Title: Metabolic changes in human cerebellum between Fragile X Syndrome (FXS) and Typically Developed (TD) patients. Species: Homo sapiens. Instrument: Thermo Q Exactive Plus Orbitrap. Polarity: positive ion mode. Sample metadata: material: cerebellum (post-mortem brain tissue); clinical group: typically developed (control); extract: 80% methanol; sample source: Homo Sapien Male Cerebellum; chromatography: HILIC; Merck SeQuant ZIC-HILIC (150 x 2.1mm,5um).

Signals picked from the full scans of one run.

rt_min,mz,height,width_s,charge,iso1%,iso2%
1.25,88.079,3.2e4,12,-,-,-
1.25,182.009,2.7e4,86,-,-,-
1.25,200.201,2.6e4,60,-,-,-
1.25,208.133,2.1e4,15,-,-,-
1.27,136.087,2.9e4,60,-,-,-
1.27,231.134,2.2e4,12,-,-,-
1.27,145.170,2.2e4,16,-,-,-
1.27,258.243,2.0e4,35,-,-,-
1.27,554.462,1.7e4,19,-,-,-
1.30,600.467,2.4e4,32,-,-,-
1.30,822.753,2.3e4,40,-,-,-
1.30,130.106,2.2e4,16,-,-,-
1.30,202.144,1.6e4,31,-,-,-
1.32,235.080,2.8e4,47,-,-,-
1.32,193.095,2.8e4,60,-,-,-
1.32,242.284,2.5e4,101,-,-,-
1.32,198.185,2.5e4,67,-,-,-
1.32,174.149,2.3e4,9,-,-,-
1.32,328.295,2.1e4,16,-,-,-
1.32,357.147,1.9e4,15,-,-,-
1.35,83.061,3.2e5,13,-,-,-
1.35,124.087,4.9e4,10,-,-,-
1.35,133.097,3.6e4,57,-,-,-
1.35,120.066,2.6e4,60,-,-,-
1.35,392.287,2.5e4,44,-,-,-
1.35,139.087,2.4e4,25,-,-,-
1.35,437.345,2.0e4,60,-,-,-
1.35,199.011,2.0e4,41,-,-,-
1.35,88.095,1.7e4,18,-,-,-
1.37,124.076,2.4e4,26,-,-,-
1.37,212.164,2.4e4,42,-,-,-
1.37,155.047,2.3e4,26,-,-,-
1.37,153.102,2.3e4,31,-,-,-
1.37,209.069,2.1e4,16,-,-,-
1.37,225.123,2.1e4,12,-,-,-
1.37,388.254,2.0e4,41,-,-,-
1.37,142.159,1.8e4,10,-,-,-
1.40,372.347,2.8e4,10,-,-,-
1.40,127.073,2.1e4,16,-,-,-
1.40,100.040,2.1e4,22,-,-,-
1.40,364.342,2.0e4,9,-,-,-
1.40,194.154,1.8e4,38,-,-,-
1.40,225.185,1.6e4,9,-,-,-
1.42,183.102,2.6e4,53,-,-,-
1.42,138.055,2.3e4,25,-,-,-
1.42,150.027,2.2e4,29,-,-,-
1.42,184.170,1.8e4,13,-,-,-
1.44,212.105,4.5e4,37,-,-,-
1.44,124.087,4.4e4,6,-,-,-
1.44,166.086,2.5e4,41,-,-,-
1.44,157.984,1.9e4,15,-,-,-
1.44,211.169,1.9e4,10,-,-,-
1.44,164.067,1.8e4,15,-,-,-
1.44,126.066,1.6e4,10,-,-,-
1.47,83.061,3.4e5,10,1,5,-
1.47,113.112,3.5e4,34,-,-,-
1.47,134.081,3.3e4,23,-,-,-
1.47,610.576,2.3e4,25,-,-,-
1.47,176.143,2.2e4,16,-,-,-
1.49,103.087,2.9e4,101,-,-,-
1.49,123.117,1.7e4,15,-,-,-
1.49,431.330,1.7e4,6,-,-,-
1.52,172.146,2.8e4,82,-,-,-
1.52,561.571,2.2e4,15,-,-,-
1.54,215.154,1.1e5,10,-,-,-
1.54,164.107,2.2e4,22,-,-,-
1.54,350.326,2.1e4,7,-,-,-
1.54,144.102,2.0e4,19,-,-,-
1.54,438.379,2.0e4,12,-,-,-
1.54,280.097,1.9e4,13,-,-,-
1.54,211.200,1.8e4,21,-,-,-
1.57,685.202,2.9e4,37,-,-,-
1.57,150.091,2.0e4,9,-,-,-
1.57,168.123,1.9e4,35,-,-,-
1.57,302.196,1.8e4,16,-,-,-
1.57,186.008,1.6e4,35,-,-,-
1.59,339.311,3.0e4,38,-,-,-
1.59,116.144,2.6e4,35,-,-,-
1.59,130.106,2.0e4,6,-,-,-
1.62,167.107,2.9e4,60,-,-,-
1.62,117.960,2.4e4,26,-,-,-
1.62,140.082,2.4e4,38,-,-,-
1.62,129.066,2.0e4,32,-,-,-
1.64,83.061,3.4e5,10,-,-,-
1.64,122.086,2.8e4,23,-,-,-
1.64,105.074,2.4e4,73,-,-,-
1.64,173.165,2.4e4,23,-,-,-
1.64,505.509,2.3e4,13,-,-,-
1.64,133.064,2.2e4,10,-,-,-
1.64,174.113,1.8e4,12,-,-,-
1.66,137.025,2.8e4,25,-,-,-
1.66,165.102,2.0e4,13,-,-,-
1.66,188.092,1.8e4,9,-,-,-
1.66,866.816,1.7e4,13,-,-,-
1.69,118.123,2.5e5,89,-,-,-
1.69,237.196,1.1e5,60,-,-,-
1.69,199.217,6.9e4,26,-,-,-
1.69,113.104,4.0e4,129,-,-,-
1.69,370.233,2.6e4,41,-,-,-
1.69,667.642,2.4e4,13,-,-,-
